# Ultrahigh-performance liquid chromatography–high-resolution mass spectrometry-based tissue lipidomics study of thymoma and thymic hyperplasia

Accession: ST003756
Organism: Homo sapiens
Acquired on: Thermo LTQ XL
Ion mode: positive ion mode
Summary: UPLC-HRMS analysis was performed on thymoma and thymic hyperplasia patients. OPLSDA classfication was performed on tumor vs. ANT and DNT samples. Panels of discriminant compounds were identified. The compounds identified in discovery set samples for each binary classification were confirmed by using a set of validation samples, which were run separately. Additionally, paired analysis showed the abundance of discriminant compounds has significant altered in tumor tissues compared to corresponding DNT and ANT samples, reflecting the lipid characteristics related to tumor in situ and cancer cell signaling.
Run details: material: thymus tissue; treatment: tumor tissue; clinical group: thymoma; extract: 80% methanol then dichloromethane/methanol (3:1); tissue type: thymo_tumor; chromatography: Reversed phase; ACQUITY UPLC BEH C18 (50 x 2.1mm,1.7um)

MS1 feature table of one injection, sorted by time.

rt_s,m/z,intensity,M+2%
902,880.711,2.6e4,19
902,560.574,1.8e4,-
902,721.715,1.0e4,-
902,818.660,8.4e3,-
903,974.746,3.0e4,16
903,894.690,2.3e4,-
905,885.660,3.1e4,14
905,837.677,2.7e4,-
905,775.269,1.5e4,-
905,896.706,1.4e4,-
905,591.581,1.4e4,-
905,196.796,1.2e4,-
905,953.646,8.3e3,-
906,667.669,3.8e4,10
906,674.642,1.7e4,-
906,687.551,9.8e3,-
907,656.580,9.6e4,7
907,611.642,3.5e4,-
907,523.554,2.8e4,-
907,828.689,8.7e3,-
908,240.268,7.5e4,-
908,762.658,4.5e4,-
908,734.627,4.0e4,-
908,565.564,1.8e4,-
908,575.585,9.7e3,-
908,558.559,7.6e4,-
908,266.284,2.1e4,-
908,828.643,1.5e4,-
908,805.808,1.1e4,-
909,663.674,4.1e4,-
909,1064.077,1.7e4,34
911,802.628,2.5e4,-
911,838.709,1.1e4,-
912,100.919,1.0e5,-
912,101.030,5.3e4,-
912,957.266,2.1e4,77
912,908.215,1.2e4,-
912,908.231,1.1e4,-
913,794.683,2.4e4,-
913,834.675,1.6e4,-
913,857.751,1.5e4,-
913,822.715,1.1e4,-
913,536.435,1.0e4,-
914,796.700,8.8e3,-
915,596.595,3.7e4,-
915,710.641,3.1e4,-
915,620.631,2.3e4,-
915,650.642,1.9e4,-
915,665.689,1.5e4,-
916,560.574,6.0e4,5
916,586.589,1.2e4,-
916,577.600,1.1e4,-
916,367.334,8.8e3,-
917,874.650,1.8e4,-
917,724.642,1.2e4,-
918,817.712,2.5e4,-
918,906.726,2.1e4,-
918,786.657,1.7e4,-
919,830.697,7.6e4,12
919,932.787,3.1e4,-
919,958.803,2.0e4,-
919,930.771,1.3e4,-
920,145.169,6.1e4,-
920,856.712,3.5e4,17
920,904.756,1.6e4,-
921,829.712,3.9e4,-
921,681.684,1.0e4,-
922,636.627,7.1e4,6
922,880.713,6.9e4,10
922,624.626,2.3e4,-
922,804.681,1.6e4,-
924,715.583,1.4e4,-
924,668.616,1.0e4,-
925,760.642,2.3e4,-
925,942.809,2.1e4,19
925,724.524,8.1e3,-
926,647.556,2.4e4,-
926,914.777,1.9e4,-
928,171.149,4.6e4,-
928,137.045,2.9e4,-
929,383.329,3.5e4,-
929,608.631,1.6e4,-
929,898.721,9.7e3,-
930,679.705,3.6e4,-
930,872.706,1.6e4,21
930,812.651,1.6e4,16
930,840.684,1.3e4,-
930,912.761,8.3e3,-
931,874.320,1.5e4,58
932,684.612,8.2e4,7
932,251.143,1.1e4,-
932,846.691,9.8e3,33
935,108.921,8.9e4,-
935,109.033,8.4e4,-
935,109.144,7.6e4,-
935,109.255,4.1e4,-
935,1031.284,1.5e4,79
935,676.658,9.5e3,-
935,962.799,8.1e3,-
936,745.654,2.3e4,-
936,981.329,8.8e3,-
936,981.242,8.1e3,-
937,695.700,4.7e4,7
937,817.708,3.0e4,-
937,888.762,2.4e4,-
937,917.796,2.3e4,-
937,632.630,1.2e4,-
937,294.278,9.7e3,-
938,788.674,7.5e4,-
938,699.593,6.9e4,7
938,725.689,1.3e4,-
938,196.797,9.3e3,-
938,836.731,8.7e3,-
939,534.559,6.2e4,-
939,123.055,5.1e4,-
939,744.651,4.9e4,-
939,934.803,2.5e4,-
939,577.601,2.2e4,-
939,906.772,1.9e4,-
939,586.589,1.7e4,-
939,691.704,9.0e3,-
939,325.219,8.8e3,-
940,665.690,5.1e4,8
940,268.299,5.0e4,-
940,639.674,1.5e4,-
940,989.800,1.5e4,16
940,551.585,8.1e3,-
940,612.604,8.1e3,-
941,814.688,3.4e4,-
941,960.819,1.7e4,-
941,940.791,1.3e4,-
941,830.660,1.1e4,-
941,593.595,1.0e4,-
941,939.784,9.2e3,-
942,842.720,3.3e4,-
942,864.761,1.5e4,-
942,862.746,1.1e4,-
942,151.061,7.9e3,-
943,816.704,6.0e4,-
943,724.642,1.8e4,-
943,864.703,1.0e4,-
943,698.626,7.8e3,-
944,918.809,4.3e4,-
944,890.777,3.8e4,-
944,944.823,1.7e4,-
945,221.060,3.6e4,-
945,965.801,2.8e4,-
945,144.065,8.6e3,-
946,324.216,6.3e4,-
946,916.793,3.7e4,-
946,750.658,3.4e4,-
946,778.689,3.0e4,13
946,588.605,7.8e3,-
947,130.086,2.2e4,-
948,882.731,1.1e4,-
948,841.707,9.6e3,-
949,868.736,1.9e4,-
950,832.712,8.3e3,-
951,948.338,1.8e4,-
951,949.339,1.8e4,53
951,840.704,1.7e4,-
951,102.258,1.7e4,-
951,102.369,1.3e4,-
951,921.769,1.1e4,-
951,367.334,1.1e4,-
951,800.745,8.7e3,-
951,664.657,8.6e3,-
952,942.750,1.0e4,-
953,924.304,2.0e4,23
953,938.798,1.7e4,-
953,437.343,1.7e4,-
953,964.813,1.3e4,-
953,866.777,9.1e3,-
954,1082.325,7.8e4,88
954,117.257,5.4e4,-
954,117.146,5.4e4,-
954,117.368,5.1e4,-
954,117.479,3.0e4,-
954,946.839,1.1e4,-
954,1105.302,9.8e3,89
955,712.643,6.5e4,9
955,892.793,2.9e4,-
955,920.824,2.6e4,19
955,776.673,2.1e4,-
955,804.704,1.7e4,-
955,802.689,1.1e4,-
955,136.061,1.1e4,-
956,919.811,2.5e4,-
956,936.819,8.0e3,-
957,116.143,5.7e4,-
957,636.662,1.1e4,-
957,114.065,9.2e3,-
958,769.628,9.8e3,-
960,821.658,9.1e3,-
961,130.158,2.1e4,-
961,1004.798,8.2e3,-
961,795.643,7.9e3,-
962,104.106,2.3e4,-
962,1061.821,1.9e4,29
962,968.765,7.9e3,-
963,866.720,2.0e4,25
964,941.801,5.8e4,19
964,967.816,4.2e4,17
964,726.658,1.6e4,-
964,588.605,1.2e4,-
964,196.793,8.2e3,-
965,614.621,8.3e3,-
966,892.736,5.4e4,-
967,918.752,7.8e4,-
967,752.674,6.8e4,7
967,100.974,2.7e4,-
967,101.085,1.6e4,-
967,783.767,1.6e4,-
967,885.670,1.1e4,-
967,196.798,9.2e3,-
967,727.661,8.7e3,-
967,864.695,7.8e3,-
968,1022.357,1.0e4,-
969,972.799,8.4e4,17
969,102.533,2.0e4,-
969,899.706,1.2e4,-
969,1023.359,1.1e4,59
969,102.645,1.0e4,-
969,104.976,1.0e4,-
970,1157.344,5.2e4,59
970,125.481,2.9e4,-
970,125.592,2.7e4,-
970,125.370,2.6e4,-
970,776.746,8.4e3,-
971,1156.343,4.1e4,-
971,196.798,1.1e4,-
972,103.111,1.0e5,-
972,778.690,9.7e4,-
972,117.138,3.7e4,-
972,802.762,3.4e4,16
972,830.720,1.8e4,-
973,806.721,6.9e4,-
973,103.122,3.2e4,-
973,847.819,2.2e4,-
975,804.705,5.4e4,-
975,832.736,3.1e4,-
975,856.736,1.3e4,-
975,882.751,8.7e3,-
977,974.813,2.6e4,-
978,797.659,1.1e4,-
978,102.421,8.1e3,-
978,771.644,7.8e3,-
980,823.676,2.1e4,-
980,970.782,1.5e4,-
981,865.667,1.4e4,-
982,849.691,2.6e4,14
982,768.692,1.5e4,-
983,876.710,2.5e4,-
983,891.681,1.5e4,-
983,871.803,1.3e4,-
983,794.740,1.1e4,-
983,831.723,1.1e4,-
983,898.834,1.1e4,-
983,759.768,9.5e3,-
984,871.793,1.7e4,-
984,1096.375,9.5e3,50
985,785.784,6.8e4,12
985,102.869,6.5e4,-
985,1068.344,3.9e4,81
985,969.831,2.2e4,24
985,952.828,1.6e4,-
985,830.841,1.4e4,-
985,224.195,9.3e3,-
986,901.722,5.3e4,19
986,875.707,3.7e4,-
986,917.695,2.6e4,23
986,897.742,2.4e4,29
986,196.794,1.7e4,-
986,870.811,1.0e4,-
986,870.836,9.9e3,-
986,884.751,9.8e3,-
987,105.200,3.5e4,-
987,870.795,2.1e4,-
987,896.689,1.7e4,-
987,871.727,1.5e4,-
987,896.854,1.5e4,-
987,896.840,1.3e4,-
987,870.676,1.1e4,-
987,870.823,1.0e4,-
988,102.309,5.8e4,-
988,102.421,3.6e4,-
988,811.799,2.5e4,20
988,972.797,2.4e4,-
988,105.311,1.8e4,-
988,941.694,9.6e3,-
989,196.796,1.6e4,-
990,754.690,5.8e4,15
990,392.286,2.4e4,-
991,804.778,5.2e4,17
991,849.835,2.6e4,-
991,778.763,1.8e4,-
991,125.107,1.6e4,-
993,912.799,4.5e4,15
993,742.647,9.8e3,-
993,743.650,7.8e3,-
994,976.830,1.0e5,17
994,105.424,2.6e4,-
994,105.535,9.9e3,-
994,1072.907,7.7e3,-
995,105.648,2.7e4,-
995,927.738,2.0e4,-
995,908.766,8.0e3,-
996,102.533,8.9e4,-
996,102.645,5.4e4,-
996,105.759,1.2e4,-
996,943.710,8.5e3,-
997,808.721,1.3e4,-
998,1142.363,2.2e4,82
998,841.667,8.3e3,-
999,820.703,1.7e4,-
999,867.682,1.5e4,-
999,825.691,1.4e4,-
1000,851.708,3.9e4,20
1000,198.690,1.9e4,-
1000,850.760,1.6e4,-
1000,211.691,1.4e4,-
1000,211.942,8.6e3,-
1001,872.879,3.1e4,-
1001,872.865,2.8e4,-
1001,198.693,1.2e4,-
1001,198.695,8.6e3,-
1001,914.791,8.3e3,-
1002,196.793,4.0e4,-
1002,283.741,3.6e4,-
1002,846.798,3.1e4,-
1002,224.699,2.8e4,-
1002,794.743,2.7e4,-
1002,224.949,1.6e4,-
1002,873.016,1.6e4,-
1002,855.746,1.4e4,-
1002,939.811,1.2e4,-
1002,873.050,1.0e4,-
1002,873.078,1.0e4,-
1002,982.875,9.0e3,-
1002,826.695,9.0e3,-
1002,218.320,8.9e3,-
1002,190.821,8.5e3,-
1003,103.092,6.1e4,-
1003,903.736,5.9e4,31
1003,196.795,4.9e4,-
1003,823.743,3.7e4,-
1003,218.195,3.6e4,-
1003,273.493,2.9e4,-
1003,198.688,2.8e4,-
1003,899.695,2.2e4,-
1003,429.344,1.9e4,-
1003,910.781,1.9e4,-
1003,218.446,1.9e4,-
1003,955.848,1.6e4,-
1003,966.018,1.5e4,-
1003,856.740,1.4e4,-
1003,618.253,1.4e4,-
1003,198.682,1.2e4,-
1003,942.807,1.1e4,-
1003,241.507,1.1e4,-
1003,873.067,1.1e4,-
1003,221.411,1.1e4,-
1003,315.437,1.0e4,-
1003,1075.908,9.1e3,-
1003,917.795,8.1e3,-
1003,196.876,8.0e3,-
1003,873.091,7.7e3,-
1004,898.757,1.0e5,-
1004,877.721,8.8e4,21
1004,873.803,6.9e4,53
1004,898.732,6.3e4,14
1004,899.823,6.0e4,30
1004,893.696,4.8e4,17
1004,196.797,3.6e4,-
1004,898.709,3.1e4,41
1004,898.855,2.9e4,-
1004,919.710,2.9e4,31
1004,873.842,2.1e4,-
1004,198.685,1.9e4,-
1004,898.959,1.6e4,-
1004,872.566,1.4e4,-
1004,856.751,1.3e4,-
1004,787.798,1.2e4,-
1004,1049.894,9.9e3,-
1004,231.116,8.7e3,-
1004,198.675,8.6e3,-
1005,102.533,5.1e4,-
1005,881.751,1.4e4,-
1005,198.679,9.7e3,-
1006,813.815,5.3e4,-
1006,690.616,4.6e4,-
1006,102.644,2.0e4,-
1006,873.718,1.7e4,-
1006,100.313,9.9e3,-
1006,901.761,9.2e3,-
1008,976.828,3.8e4,-
1008,1074.923,1.1e4,-
1009,1048.908,1.2e4,-
1009,105.648,3.5e4,-
1009,105.759,1.9e4,-
